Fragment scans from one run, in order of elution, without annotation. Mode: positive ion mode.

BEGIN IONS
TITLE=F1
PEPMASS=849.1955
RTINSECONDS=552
129.051 2
163.038 6
325.093 14
361.068 2
379.080 50
380.080 12
381.103 2
703.166 100
704.165 45
705.163 11
END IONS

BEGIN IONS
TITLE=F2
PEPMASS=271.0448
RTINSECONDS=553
67.017 9
91.055 11
92.056 5
107.086 7
119.051 12
131.053 5
149.024 27
153.018 100
153.070 5
164.049 8
199.073 59
199.122 7
209.059 7
227.075 12
END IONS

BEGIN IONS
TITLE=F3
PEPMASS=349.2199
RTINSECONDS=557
81.069 35
93.070 100
107.084 58
121.105 28
133.099 30
135.118 27
145.100 27
147.115 60
149.130 42
243.211 30
253.194 40
271.205 46
289.214 31
299.197 33
END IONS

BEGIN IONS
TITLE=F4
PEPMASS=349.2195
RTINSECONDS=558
81.069 39
93.068 100
95.085 29
105.070 24
107.085 43
109.101 25
119.084 26
135.114 24
147.117 53
149.132 31
253.193 34
271.204 33
281.191 29
289.216 28
END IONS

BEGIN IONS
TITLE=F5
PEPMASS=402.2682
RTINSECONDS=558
93.069 26
107.086 17
253.193 15
271.204 98
273.182 20
281.189 34
289.212 29
291.196 24
299.196 100
300.201 20
303.224 14
317.216 15
331.222 26
331.266 18
END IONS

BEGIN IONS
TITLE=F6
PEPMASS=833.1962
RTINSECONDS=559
325.089 8
345.073 5
347.087 6
363.083 23
364.090 7
687.170 100
687.347 8
688.167 46
689.192 13
END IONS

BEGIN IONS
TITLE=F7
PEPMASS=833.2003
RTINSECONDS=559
163.040 4
325.089 4
333.087 4
345.119 5
347.090 7
363.091 13
364.085 4
474.288 4
685.128 9
687.172 100
688.176 41
688.251 20
689.141 7
689.276 5
END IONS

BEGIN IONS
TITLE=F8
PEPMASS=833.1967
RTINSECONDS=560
163.040 4
325.114 5
345.076 5
347.086 12
363.088 13
364.083 7
365.091 4
525.141 3
669.183 7
685.166 5
686.140 4
687.170 100
688.164 36
689.173 11
END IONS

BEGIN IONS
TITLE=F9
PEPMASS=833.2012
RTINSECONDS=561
163.040 7
347.095 4
363.087 16
364.084 6
526.181 5
585.658 4
662.434 4
687.171 100
687.464 7
688.176 48
689.134 8
689.185 10
END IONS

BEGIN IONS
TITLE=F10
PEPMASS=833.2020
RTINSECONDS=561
273.068 4
325.058 4
347.101 6
363.081 15
430.722 4
516.251 4
525.128 5
685.163 7
687.168 100
688.178 34
689.185 8
END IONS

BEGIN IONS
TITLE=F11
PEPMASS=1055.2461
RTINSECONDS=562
163.032 8
163.079 5
291.085 27
292.092 5
309.099 100
310.097 18
747.196 5
748.155 5
748.246 4
END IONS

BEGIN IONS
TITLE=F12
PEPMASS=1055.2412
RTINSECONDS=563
163.038 8
164.040 5
291.082 28
292.136 4
309.095 100
310.102 19
311.098 5
423.130 7
747.188 4
748.177 4
750.164 4
END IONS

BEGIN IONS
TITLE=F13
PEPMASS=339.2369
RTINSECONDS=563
95.084 29
107.085 13
109.100 37
121.100 33
131.085 12
135.118 23
147.115 24
149.133 13
203.179 16
267.211 13
285.217 18
303.233 42
321.241 100
322.243 17
END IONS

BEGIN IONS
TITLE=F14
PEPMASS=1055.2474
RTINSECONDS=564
163.033 7
291.085 43
292.082 8
309.099 100
310.093 27
311.102 9
423.119 10
719.016 4
747.204 6
748.162 6
END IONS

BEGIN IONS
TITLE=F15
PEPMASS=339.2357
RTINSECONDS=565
93.072 16
95.084 15
107.085 26
109.103 30
119.089 16
121.100 20
131.083 25
135.117 29
159.116 17
173.129 21
187.149 16
213.164 19
303.234 41
321.240 100
END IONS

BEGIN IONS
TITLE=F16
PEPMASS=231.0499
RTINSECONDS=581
67.017 100
68.995 5
93.060 5
95.088 6
105.034 27
115.050 5
129.032 31
147.044 16
149.090 5
167.041 5
171.052 18
203.160 6
213.056 38
214.060 5
END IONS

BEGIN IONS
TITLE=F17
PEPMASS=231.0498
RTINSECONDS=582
67.018 100
68.020 5
68.997 7
105.033 39
129.033 31
147.043 36
171.045 16
213.051 60
213.125 5
END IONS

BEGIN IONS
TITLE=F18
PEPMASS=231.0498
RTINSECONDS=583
67.018 100
68.022 5
105.033 23
106.036 2
115.057 4
129.033 26
130.039 3
147.045 16
153.047 3
155.081 2
171.043 17
213.053 41
214.055 5
END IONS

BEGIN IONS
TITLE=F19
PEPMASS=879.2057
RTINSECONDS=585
163.038 13
177.058 4
325.088 12
409.089 74
409.340 4
410.099 29
504.844 4
733.172 100
734.182 31
734.292 13
735.170 9
736.157 4
867.037 4
END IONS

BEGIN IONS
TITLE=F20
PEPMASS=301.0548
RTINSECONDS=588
95.085 7
105.039 6
119.100 6
121.100 6
131.086 8
145.106 9
157.089 6
173.143 7
175.142 6
199.144 7
225.154 5
258.044 6
286.044 100
287.051 17
END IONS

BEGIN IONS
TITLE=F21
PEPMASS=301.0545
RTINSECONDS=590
79.051 5
91.052 6
93.071 10
105.036 8
105.069 6
107.090 12
119.081 8
121.102 8
133.104 6
147.119 7
175.143 6
285.046 11
286.047 100
287.046 30
END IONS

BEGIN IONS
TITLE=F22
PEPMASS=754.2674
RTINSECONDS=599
85.025 11
111.042 6
129.053 5
171.066 100
172.070 9
177.050 10
231.088 29
232.087 7
333.228 5
339.106 6
356.220 6
END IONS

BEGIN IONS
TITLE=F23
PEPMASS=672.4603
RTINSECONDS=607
161.136 14
303.232 17
307.261 15
319.228 14
589.196 20
636.488 51
637.471 25
654.470 100
655.474 43
END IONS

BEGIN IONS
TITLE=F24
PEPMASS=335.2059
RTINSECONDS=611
81.069 63
93.069 100
95.085 60
107.086 72
109.102 66
119.085 42
121.100 49
123.080 39
145.102 37
147.117 38
253.194 60
271.206 65
289.214 59
299.201 37
END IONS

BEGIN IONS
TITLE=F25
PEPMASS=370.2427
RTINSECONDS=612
93.069 33
95.086 18
107.084 18
121.103 17
147.114 23
253.194 20
271.203 100
272.208 21
281.186 25
289.214 53
290.221 16
299.198 94
300.201 20
317.210 28
END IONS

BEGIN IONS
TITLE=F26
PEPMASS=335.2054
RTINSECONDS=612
81.069 35
93.070 100
95.085 46
105.068 34
107.084 68
109.101 35
119.083 35
135.116 35
145.101 45
147.115 55
253.192 40
271.206 59
289.213 46
299.196 39
END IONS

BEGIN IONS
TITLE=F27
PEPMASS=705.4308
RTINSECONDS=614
207.096 3
253.189 3
254.201 3
271.200 9
289.216 28
290.215 10
299.195 32
300.212 7
301.203 4
315.192 3
317.210 100
318.213 13
335.220 92
336.224 19
END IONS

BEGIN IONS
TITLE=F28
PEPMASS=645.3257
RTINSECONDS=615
159.042 8
167.067 9
177.054 100
178.078 11
195.063 27
253.218 29
271.226 28
429.263 63
430.260 25
430.312 14
430.393 8
447.264 35
448.288 14
465.278 12
END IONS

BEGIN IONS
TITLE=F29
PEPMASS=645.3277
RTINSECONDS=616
149.059 8
159.046 7
177.053 100
178.057 7
195.063 27
235.202 13
253.209 21
271.226 18
411.244 6
429.263 57
430.268 18
447.273 34
448.272 11
465.281 8
END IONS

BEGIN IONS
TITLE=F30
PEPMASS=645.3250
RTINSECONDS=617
149.059 10
159.044 7
177.053 100
178.057 15
195.065 33
235.208 10
253.218 16
271.228 20
411.248 8
429.264 57
430.264 25
447.272 26
448.275 10
465.284 9
END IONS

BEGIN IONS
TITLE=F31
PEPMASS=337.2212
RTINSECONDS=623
81.069 40
95.086 70
107.086 52
109.100 50
121.101 53
135.118 35
137.095 35
147.116 46
149.131 45
159.116 62
255.208 70
273.221 42
283.205 46
301.215 100
END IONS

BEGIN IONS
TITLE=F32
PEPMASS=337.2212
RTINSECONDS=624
93.068 29
95.085 75
107.085 50
109.100 45
121.101 38
133.102 32
135.117 34
149.132 48
159.116 49
199.147 28
255.208 62
273.219 48
283.203 48
301.217 100
END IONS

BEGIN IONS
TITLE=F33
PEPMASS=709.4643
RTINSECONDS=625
273.220 2
283.205 2
301.215 30
302.221 6
317.208 2
319.226 100
320.228 21
321.235 2
337.236 29
338.238 7
END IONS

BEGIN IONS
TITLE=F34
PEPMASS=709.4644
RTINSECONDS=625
301.214 32
302.218 6
317.211 3
319.226 100
320.229 21
321.233 2
337.236 29
338.240 7
END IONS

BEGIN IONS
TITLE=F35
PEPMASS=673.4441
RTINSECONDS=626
255.212 5
273.222 12
273.277 3
274.217 2
283.205 5
291.231 5
291.288 2
301.215 85
302.220 20
303.224 3
319.227 100
320.229 24
321.226 2
337.235 8
END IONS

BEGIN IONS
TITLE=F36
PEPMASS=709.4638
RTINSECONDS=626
291.228 2
301.216 30
302.219 6
317.211 3
319.226 100
320.229 22
321.235 2
337.236 28
338.239 7
END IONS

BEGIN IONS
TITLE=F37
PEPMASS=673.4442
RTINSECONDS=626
255.212 3
273.219 10
283.206 8
291.227 5
301.215 76
302.220 19
303.230 3
317.216 2
319.226 100
320.231 24
321.232 3
337.238 6
338.236 2
END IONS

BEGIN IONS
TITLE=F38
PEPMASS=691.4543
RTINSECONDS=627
273.220 3
283.207 2
291.231 4
301.216 41
302.219 8
303.226 2
317.206 3
319.226 100
320.227 22
337.237 22
338.239 6
END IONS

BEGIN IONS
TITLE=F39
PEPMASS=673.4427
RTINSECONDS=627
255.213 5
273.217 8
274.227 2
283.201 5
291.230 6
299.201 3
301.214 76
302.218 16
303.229 3
317.213 4
319.227 100
320.228 22
337.238 6
338.237 3
END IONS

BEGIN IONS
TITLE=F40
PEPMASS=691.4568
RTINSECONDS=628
273.219 3
283.213 2
291.226 2
299.200 2
301.215 44
302.217 10
303.224 2
317.215 3
319.226 100
320.228 17
321.227 4
337.236 20
338.248 4
END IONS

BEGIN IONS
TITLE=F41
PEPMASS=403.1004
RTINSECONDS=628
105.035 25
189.087 5
253.122 6
255.061 8
266.055 5
266.101 7
267.062 7
283.057 100
284.066 76
285.071 8
286.112 6
357.127 8
385.102 8
386.056 6
END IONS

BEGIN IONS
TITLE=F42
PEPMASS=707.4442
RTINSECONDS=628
273.221 3
299.196 3
301.215 27
302.218 3
317.213 13
318.212 4
319.225 100
320.228 13
335.218 2
337.236 30
338.239 4
END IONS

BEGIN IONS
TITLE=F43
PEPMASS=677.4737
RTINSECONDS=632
95.084 4
109.103 5
123.114 4
163.147 4
247.167 5
257.228 9
258.227 5
285.225 15
286.219 5
301.209 5
303.234 100
304.233 37
321.238 12
322.265 4
END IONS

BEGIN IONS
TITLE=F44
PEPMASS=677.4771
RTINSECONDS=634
81.067 5
95.082 5
149.130 5
163.145 6
177.058 7
201.154 4
207.135 4
257.229 7
285.217 16
285.273 5
285.321 4
303.232 100
304.231 21
321.238 7
END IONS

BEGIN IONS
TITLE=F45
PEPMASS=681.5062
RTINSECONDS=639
109.098 2
259.243 4
269.226 3
277.253 4
287.234 10
288.238 2
305.246 100
306.250 18
323.256 79
324.258 15
END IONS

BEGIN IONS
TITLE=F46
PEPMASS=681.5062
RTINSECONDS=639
259.242 3
269.223 3
277.251 5
287.236 8
288.241 2
303.230 2
305.246 100
306.248 18
307.252 2
323.256 75
324.260 15
END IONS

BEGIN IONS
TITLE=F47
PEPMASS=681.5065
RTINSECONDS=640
259.242 3
269.226 3
277.250 3
287.237 11
288.237 2
305.246 100
306.250 20
307.253 2
323.257 82
324.260 15
END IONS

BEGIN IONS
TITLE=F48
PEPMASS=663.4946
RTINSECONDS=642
149.128 2
259.241 4
269.230 3
277.250 4
287.236 14
288.237 4
289.217 14
290.209 3
305.248 100
306.249 20
307.225 26
323.256 73
324.259 13
325.283 3
END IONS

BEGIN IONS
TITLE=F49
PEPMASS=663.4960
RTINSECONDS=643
243.205 4
253.190 6
269.221 5
271.202 13
277.250 5
287.239 15
289.216 60
290.214 12
305.247 100
306.250 21
307.227 95
308.223 14
323.256 66
324.258 12
END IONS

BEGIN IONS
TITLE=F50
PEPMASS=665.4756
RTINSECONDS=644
253.195 2
271.204 10
272.245 2
289.215 58
290.220 9
305.246 21
306.248 7
307.225 100
308.229 20
309.236 3
323.253 16
324.266 4
END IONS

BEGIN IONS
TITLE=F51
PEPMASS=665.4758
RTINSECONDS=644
253.191 2
271.204 12
272.207 3
287.235 3
289.215 56
290.216 14
305.246 15
306.251 5
307.226 100
308.228 16
309.230 5
323.257 12
324.264 4
342.270 2
END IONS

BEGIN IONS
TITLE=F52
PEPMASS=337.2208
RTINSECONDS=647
81.069 42
95.084 78
107.084 60
109.101 47
121.101 38
133.100 44
135.116 46
147.117 38
149.130 54
159.117 59
255.211 78
273.221 57
283.206 61
301.214 100
END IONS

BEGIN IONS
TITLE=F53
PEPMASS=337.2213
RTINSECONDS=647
81.069 39
95.085 65
107.087 45
109.100 48
121.101 42
133.102 33
147.117 32
149.135 51
159.117 58
161.132 30
255.211 55
273.219 45
283.204 36
301.213 100
END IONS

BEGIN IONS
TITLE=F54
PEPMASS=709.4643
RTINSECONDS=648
273.214 2
283.206 3
301.215 46
302.220 9
319.226 100
320.231 18
337.237 30
338.240 6
END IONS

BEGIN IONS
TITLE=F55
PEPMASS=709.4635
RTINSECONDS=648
283.209 3
291.228 2
301.214 48
302.218 10
319.226 100
320.228 21
321.235 3
337.236 28
338.243 6
END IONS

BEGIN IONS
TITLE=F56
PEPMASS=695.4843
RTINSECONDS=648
277.249 4
287.231 12
288.242 4
301.215 36
302.217 11
305.245 100
306.248 20
319.226 96
320.229 21
321.234 3
323.257 37
324.259 9
337.237 28
338.239 7
END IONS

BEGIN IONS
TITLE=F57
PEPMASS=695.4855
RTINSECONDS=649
269.226 3
287.233 14
288.239 3
301.215 41
302.219 9
305.247 99
306.250 21
319.226 100
320.229 21
321.235 3
323.257 48
324.261 10
337.237 32
338.239 7
END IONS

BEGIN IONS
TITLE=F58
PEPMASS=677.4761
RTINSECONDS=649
287.235 13
289.213 10
301.217 47
302.217 13
303.229 7
305.248 96
306.249 18
307.226 26
319.225 100
320.229 22
323.261 33
324.257 7
337.237 32
338.242 14
END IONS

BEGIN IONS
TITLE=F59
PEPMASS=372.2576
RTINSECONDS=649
95.084 12
107.086 8
121.098 13
135.119 11
137.096 8
213.167 9
255.211 18
265.192 12
273.220 37
283.207 32
291.228 10
301.215 100
302.220 27
319.226 38
END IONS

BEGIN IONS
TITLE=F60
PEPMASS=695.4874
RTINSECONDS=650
269.225 4
277.246 4
287.235 13
301.212 41
302.216 8
305.246 94
306.251 20
319.226 100
320.229 20
321.234 4
323.257 62
324.265 11
337.236 31
338.242 9
END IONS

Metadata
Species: Eremophila cryptothrix
MS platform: micrOTOF-Q II
Study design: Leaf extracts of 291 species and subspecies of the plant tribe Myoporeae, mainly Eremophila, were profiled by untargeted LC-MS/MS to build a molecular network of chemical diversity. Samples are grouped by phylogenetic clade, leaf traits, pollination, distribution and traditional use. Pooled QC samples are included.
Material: leaf extract
Setting: eremean
Phylogenetic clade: h11
Project: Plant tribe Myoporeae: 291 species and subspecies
